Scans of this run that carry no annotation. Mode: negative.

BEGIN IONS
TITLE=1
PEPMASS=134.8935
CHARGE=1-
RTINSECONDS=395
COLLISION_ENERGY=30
134.8936 100
99.9247 2
END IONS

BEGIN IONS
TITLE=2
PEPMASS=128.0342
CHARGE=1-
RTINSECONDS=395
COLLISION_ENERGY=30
128.0342 100
82.0286 2
END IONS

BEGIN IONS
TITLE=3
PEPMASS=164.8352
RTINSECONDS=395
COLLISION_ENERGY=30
164.8357 100
75.0075 1
87.0072 1
150.0275 1
105.0179 1
END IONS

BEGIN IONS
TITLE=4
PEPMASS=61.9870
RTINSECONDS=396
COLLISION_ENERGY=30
61.9870 100
END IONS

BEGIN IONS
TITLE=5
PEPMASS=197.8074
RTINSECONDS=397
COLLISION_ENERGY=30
197.8074 100
162.8383 99
160.8413 38
END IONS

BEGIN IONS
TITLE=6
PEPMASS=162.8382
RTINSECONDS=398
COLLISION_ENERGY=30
162.8383 100
103.0025 3
59.0125 1
END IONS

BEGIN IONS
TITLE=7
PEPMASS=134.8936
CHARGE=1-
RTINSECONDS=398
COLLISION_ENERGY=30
134.8936 100
99.9244 1
END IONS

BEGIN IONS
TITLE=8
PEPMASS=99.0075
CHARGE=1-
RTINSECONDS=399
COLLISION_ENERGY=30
71.0125 100
99.0077 5
53.0020 3
END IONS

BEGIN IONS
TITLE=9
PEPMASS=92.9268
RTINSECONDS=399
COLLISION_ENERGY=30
92.9268 100
72.9358 1
73.5579 1
57.5404 1
52.0090 1
END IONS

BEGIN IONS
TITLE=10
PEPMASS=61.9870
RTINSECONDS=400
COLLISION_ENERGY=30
61.9870 100
END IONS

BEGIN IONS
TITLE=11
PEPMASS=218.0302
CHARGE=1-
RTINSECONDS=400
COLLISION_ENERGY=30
72.9918 100
100.0028 54
END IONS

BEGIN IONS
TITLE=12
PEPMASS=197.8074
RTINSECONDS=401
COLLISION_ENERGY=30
197.8074 100
162.8382 86
160.8413 32
END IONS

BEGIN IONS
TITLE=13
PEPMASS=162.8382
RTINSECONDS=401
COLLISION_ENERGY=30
162.8383 100
61.9870 1
END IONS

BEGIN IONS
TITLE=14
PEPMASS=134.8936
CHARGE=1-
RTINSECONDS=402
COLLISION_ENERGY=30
134.8936 100
99.9242 2
END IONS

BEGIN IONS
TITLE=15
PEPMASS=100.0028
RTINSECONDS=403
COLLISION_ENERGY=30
72.9918 100
END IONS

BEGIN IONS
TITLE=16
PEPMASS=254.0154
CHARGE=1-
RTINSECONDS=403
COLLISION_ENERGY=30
61.9870 100
217.8497 11
END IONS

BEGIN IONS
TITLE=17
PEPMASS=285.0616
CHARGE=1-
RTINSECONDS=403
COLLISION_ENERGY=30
285.0618 100
152.0106 61
153.0184 45
108.0205 37
109.0284 8
151.0389 3
165.0189 2
163.0386 2
END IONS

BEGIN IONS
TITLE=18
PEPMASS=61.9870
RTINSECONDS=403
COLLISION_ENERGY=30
61.9870 100
END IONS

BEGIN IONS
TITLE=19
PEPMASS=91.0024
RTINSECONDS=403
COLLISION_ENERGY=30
84.5240 100
50.6794 95
64.1953 89
59.7997 86
65.5301 81
54.7559 76
END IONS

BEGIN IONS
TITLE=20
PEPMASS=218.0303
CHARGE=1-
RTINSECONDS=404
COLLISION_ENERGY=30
72.9920 100
100.0029 42
152.9688 10
107.8977 9
END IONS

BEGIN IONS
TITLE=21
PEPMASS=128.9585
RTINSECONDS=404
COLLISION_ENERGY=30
71.4349 100
88.0535 92
78.3279 85
85.2277 79
60.3863 71
END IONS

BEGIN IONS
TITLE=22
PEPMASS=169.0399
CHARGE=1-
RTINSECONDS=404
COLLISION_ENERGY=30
169.0399 100
169.0057 1
169.0836 1
169.0126 1
169.0747 1
169.0665 1
END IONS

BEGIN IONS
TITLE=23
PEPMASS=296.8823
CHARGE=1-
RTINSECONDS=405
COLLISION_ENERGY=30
128.9585 100
213.2621 7
END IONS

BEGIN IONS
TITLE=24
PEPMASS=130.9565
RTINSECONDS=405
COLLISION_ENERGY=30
112.6396 100
51.2426 97
END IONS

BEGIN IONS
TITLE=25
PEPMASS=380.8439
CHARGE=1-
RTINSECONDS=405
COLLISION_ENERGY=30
128.9585 100
213.2551 7
END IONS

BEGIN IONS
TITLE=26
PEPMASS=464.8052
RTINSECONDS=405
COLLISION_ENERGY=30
128.9585 100
96.9588 3
212.9194 3
END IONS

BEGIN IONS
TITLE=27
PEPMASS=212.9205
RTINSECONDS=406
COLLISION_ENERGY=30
128.9586 100
64.9690 15
149.1157 14
185.0372 3
END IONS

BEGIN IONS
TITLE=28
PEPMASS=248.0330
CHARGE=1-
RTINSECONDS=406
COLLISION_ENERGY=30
164.0709 100
147.0442 24
72.0078 5
END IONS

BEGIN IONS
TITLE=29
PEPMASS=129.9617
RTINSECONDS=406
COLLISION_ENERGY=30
61.4914 100
101.7298 100
93.8632 98
END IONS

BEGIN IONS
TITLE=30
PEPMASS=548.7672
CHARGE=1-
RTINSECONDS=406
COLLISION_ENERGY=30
128.9585 100
212.9215 5
296.8829 5
END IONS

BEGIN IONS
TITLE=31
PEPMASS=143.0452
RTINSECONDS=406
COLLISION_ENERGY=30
124.9873 100
115.0505 100
98.9915 60
END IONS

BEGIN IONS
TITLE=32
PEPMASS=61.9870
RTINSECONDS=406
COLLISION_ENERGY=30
61.9870 100
END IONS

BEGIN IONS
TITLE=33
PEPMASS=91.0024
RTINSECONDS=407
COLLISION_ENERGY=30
62.4390 100
60.2373 90
71.4052 90
END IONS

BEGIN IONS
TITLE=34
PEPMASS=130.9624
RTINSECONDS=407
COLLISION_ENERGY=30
106.8815 100
61.3353 92
55.3711 85
END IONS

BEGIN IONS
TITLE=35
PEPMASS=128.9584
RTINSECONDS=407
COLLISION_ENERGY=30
108.1376 100
70.2804 94
53.6708 91
END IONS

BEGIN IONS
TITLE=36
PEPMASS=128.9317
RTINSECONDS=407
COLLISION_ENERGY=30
110.4305 100
63.7165 100
115.5813 99
END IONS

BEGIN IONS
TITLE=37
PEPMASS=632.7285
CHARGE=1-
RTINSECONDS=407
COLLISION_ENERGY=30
128.9585 100
296.8822 14
212.9202 7
END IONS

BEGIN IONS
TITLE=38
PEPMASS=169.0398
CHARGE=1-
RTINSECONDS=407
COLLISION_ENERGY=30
169.0399 100
150.9978 1
END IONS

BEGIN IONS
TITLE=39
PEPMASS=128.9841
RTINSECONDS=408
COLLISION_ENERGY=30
65.7659 100
125.6439 98
64.1430 96
82.6572 88
82.2561 85
73.5471 85
105.2242 85
END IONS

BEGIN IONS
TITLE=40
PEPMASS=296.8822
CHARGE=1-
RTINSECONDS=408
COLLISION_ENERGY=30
128.9585 100
END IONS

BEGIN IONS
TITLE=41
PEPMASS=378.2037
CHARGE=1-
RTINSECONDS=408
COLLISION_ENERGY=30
378.2040 100
116.0704 70
218.1180 25
261.1246 20
228.1711 14
115.0864 6
272.1618 5
125.9025 3
END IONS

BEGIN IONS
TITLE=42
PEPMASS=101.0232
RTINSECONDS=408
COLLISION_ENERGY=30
101.0230 100
73.0280 76
68.0107 60
END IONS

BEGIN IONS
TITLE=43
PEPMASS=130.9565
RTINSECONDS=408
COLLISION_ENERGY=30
84.5261 100
83.2022 96
80.4545 85
121.7648 84
END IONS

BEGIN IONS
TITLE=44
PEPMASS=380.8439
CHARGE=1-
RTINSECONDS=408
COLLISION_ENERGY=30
128.9585 100
END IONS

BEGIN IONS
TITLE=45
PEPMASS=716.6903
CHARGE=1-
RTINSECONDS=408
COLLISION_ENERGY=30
128.9585 100
296.8828 26
212.9206 8
380.8442 4
END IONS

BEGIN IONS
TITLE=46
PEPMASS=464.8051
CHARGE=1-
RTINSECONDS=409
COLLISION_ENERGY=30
128.9584 100
212.9205 4
END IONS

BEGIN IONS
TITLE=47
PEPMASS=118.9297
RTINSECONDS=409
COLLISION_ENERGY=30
101.5705 100
59.9188 93
62.3883 90
60.3529 85
58.7325 85
54.9335 83
62.4389 83
72.6956 82
52.8643 81
END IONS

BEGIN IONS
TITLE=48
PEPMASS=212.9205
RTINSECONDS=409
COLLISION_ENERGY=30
128.9585 100
64.9689 2
END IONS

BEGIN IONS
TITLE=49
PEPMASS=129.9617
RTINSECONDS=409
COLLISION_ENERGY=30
58.6410 100
104.9162 92
114.7456 88
119.6602 83
END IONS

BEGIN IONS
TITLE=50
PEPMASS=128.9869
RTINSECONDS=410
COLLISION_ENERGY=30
106.5469 100
110.4416 92
59.9772 90
END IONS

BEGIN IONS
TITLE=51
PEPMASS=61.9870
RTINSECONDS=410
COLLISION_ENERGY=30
61.9870 100
END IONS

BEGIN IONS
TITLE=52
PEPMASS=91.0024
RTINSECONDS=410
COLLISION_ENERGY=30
67.7362 100
END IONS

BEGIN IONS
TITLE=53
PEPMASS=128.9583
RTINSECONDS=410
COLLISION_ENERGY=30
80.1809 100
91.2177 91
111.8824 85
END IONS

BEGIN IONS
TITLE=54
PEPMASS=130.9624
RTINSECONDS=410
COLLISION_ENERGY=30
105.0188 100
89.8678 94
52.0795 93
82.1057 90
94.0209 89
83.9314 85
79.0926 85
78.1057 84
74.1076 83
69.9618 82
103.0831 79
103.8639 79
59.9154 79
75.8982 78
END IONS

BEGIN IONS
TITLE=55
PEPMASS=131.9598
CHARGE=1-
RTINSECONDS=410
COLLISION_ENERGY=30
77.2993 100
67.7631 98
84.2166 93
53.1103 86
98.1708 82
END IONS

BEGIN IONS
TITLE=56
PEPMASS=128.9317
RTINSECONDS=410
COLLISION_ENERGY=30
53.0121 100
84.8974 89
94.7475 88
55.3649 87
END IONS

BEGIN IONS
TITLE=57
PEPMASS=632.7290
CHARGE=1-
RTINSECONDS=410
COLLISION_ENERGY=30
128.9585 100
296.8824 12
212.9205 6
END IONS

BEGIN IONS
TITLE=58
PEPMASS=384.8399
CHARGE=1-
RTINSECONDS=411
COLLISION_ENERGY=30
128.9586 100
130.9564 91
214.5481 35
71.9158 6
120.3887 5
108.3008 5
END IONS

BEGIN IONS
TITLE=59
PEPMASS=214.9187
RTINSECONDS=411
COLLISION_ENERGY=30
128.9585 100
130.9562 80
107.8628 3
END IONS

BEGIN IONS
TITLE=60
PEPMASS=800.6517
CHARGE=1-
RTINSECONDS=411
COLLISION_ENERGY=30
128.9584 100
296.8826 28
380.8438 11
212.9205 10
END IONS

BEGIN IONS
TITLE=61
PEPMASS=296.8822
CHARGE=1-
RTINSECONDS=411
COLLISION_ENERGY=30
128.9585 100
212.7413 4
END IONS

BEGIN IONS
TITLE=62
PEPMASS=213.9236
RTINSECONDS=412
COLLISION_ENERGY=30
129.9621 100
130.0861 68
128.9584 42
54.9373 11
54.0819 10
115.1413 9
75.9403 9
END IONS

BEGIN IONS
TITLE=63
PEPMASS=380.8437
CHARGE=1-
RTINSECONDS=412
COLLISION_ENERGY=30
128.9585 100
END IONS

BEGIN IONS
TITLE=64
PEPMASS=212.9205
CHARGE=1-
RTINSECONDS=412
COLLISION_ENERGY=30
128.9585 100
END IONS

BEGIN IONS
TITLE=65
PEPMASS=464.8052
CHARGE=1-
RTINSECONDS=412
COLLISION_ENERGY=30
128.9585 100
212.9206 4
END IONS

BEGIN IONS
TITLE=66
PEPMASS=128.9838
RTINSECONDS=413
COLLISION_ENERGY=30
54.4909 100
81.9909 89
87.6322 88
101.8381 87
58.2093 78
END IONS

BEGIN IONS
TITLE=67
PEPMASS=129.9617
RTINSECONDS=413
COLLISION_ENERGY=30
76.3483 100
63.2758 99
54.6138 94
51.0662 87
58.2694 76
END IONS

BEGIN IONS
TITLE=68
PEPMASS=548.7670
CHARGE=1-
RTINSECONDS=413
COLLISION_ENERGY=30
128.9585 100
296.8822 8
212.9206 6
END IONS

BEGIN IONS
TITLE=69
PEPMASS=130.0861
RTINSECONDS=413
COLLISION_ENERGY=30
130.0865 100
91.7494 5
105.6061 5
83.5111 4
118.3457 4
END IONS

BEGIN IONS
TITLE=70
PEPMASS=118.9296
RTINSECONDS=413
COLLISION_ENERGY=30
105.6446 100
50.6241 87
59.2913 79
END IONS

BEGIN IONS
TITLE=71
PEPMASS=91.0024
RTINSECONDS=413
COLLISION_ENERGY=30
75.9227 100
52.4401 99
55.4961 89
END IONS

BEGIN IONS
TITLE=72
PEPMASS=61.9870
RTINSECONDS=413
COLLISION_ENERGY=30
61.9870 100
END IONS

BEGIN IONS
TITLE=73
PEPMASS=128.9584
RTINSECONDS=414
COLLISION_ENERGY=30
103.2103 100
90.6060 85
END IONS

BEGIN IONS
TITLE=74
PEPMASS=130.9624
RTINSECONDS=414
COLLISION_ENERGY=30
75.0668 100
END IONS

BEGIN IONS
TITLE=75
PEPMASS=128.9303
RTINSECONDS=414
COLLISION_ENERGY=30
119.8361 100
119.1512 99
51.5048 99
117.7178 98
END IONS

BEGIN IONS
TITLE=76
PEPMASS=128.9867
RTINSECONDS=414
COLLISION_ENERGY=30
52.7852 100
63.7765 98
65.0202 89
90.9073 88
66.7154 80
END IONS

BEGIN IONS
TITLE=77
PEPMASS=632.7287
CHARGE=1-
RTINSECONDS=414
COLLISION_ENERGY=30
128.9585 100
296.8824 17
212.9205 7
END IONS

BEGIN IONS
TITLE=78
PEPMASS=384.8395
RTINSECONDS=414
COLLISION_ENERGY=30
128.9585 100
130.9564 99
213.9843 21
146.5716 3
203.5212 3
58.5234 3
END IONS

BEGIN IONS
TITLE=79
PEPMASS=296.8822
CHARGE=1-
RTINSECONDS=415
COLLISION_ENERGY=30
128.9585 100
END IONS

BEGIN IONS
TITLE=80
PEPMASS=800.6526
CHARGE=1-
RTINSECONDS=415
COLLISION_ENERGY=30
128.9585 100
296.8824 26
380.8435 8
212.9205 7
END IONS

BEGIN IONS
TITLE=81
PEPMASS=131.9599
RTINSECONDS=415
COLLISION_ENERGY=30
100.1214 100
72.4732 96
104.7364 96
119.9951 91
61.6716 91
57.6968 89
END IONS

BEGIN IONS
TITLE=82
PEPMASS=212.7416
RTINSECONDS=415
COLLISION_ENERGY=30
128.9585 100
END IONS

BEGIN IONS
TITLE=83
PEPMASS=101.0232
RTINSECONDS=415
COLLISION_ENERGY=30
73.0283 100
END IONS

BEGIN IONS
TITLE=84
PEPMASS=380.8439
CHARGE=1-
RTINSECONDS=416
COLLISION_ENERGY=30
128.9585 100
END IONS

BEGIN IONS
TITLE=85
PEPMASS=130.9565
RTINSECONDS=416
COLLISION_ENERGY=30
60.9183 100
70.8718 96
54.0463 94
END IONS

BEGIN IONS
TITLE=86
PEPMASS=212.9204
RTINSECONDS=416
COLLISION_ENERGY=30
128.9585 100
END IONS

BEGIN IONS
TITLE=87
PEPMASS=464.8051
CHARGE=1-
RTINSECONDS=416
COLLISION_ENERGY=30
128.9585 100
212.9209 2
END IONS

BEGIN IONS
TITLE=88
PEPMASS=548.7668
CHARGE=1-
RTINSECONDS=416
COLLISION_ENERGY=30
128.9585 100
296.8823 7
212.9207 7
END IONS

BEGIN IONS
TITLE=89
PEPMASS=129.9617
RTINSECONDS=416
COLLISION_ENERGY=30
101.9653 100
56.8682 95
110.7439 95
55.9970 94
END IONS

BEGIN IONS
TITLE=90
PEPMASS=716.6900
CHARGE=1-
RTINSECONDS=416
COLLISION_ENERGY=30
128.9585 100
296.8824 24
212.9205 7
380.8461 4
END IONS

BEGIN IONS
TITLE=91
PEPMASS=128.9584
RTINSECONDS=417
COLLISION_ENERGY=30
121.7277 100
113.9657 81
110.7303 80
107.9121 78
124.2965 69
END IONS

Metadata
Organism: Arabidopsis thaliana
Acquired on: Thermo Q Exactive HF hybrid Orbitrap
Method: HILIC amide, negative mode
Material: plant tissue
Project: Arabidopsis Nit1 knockout metabolomics
Repository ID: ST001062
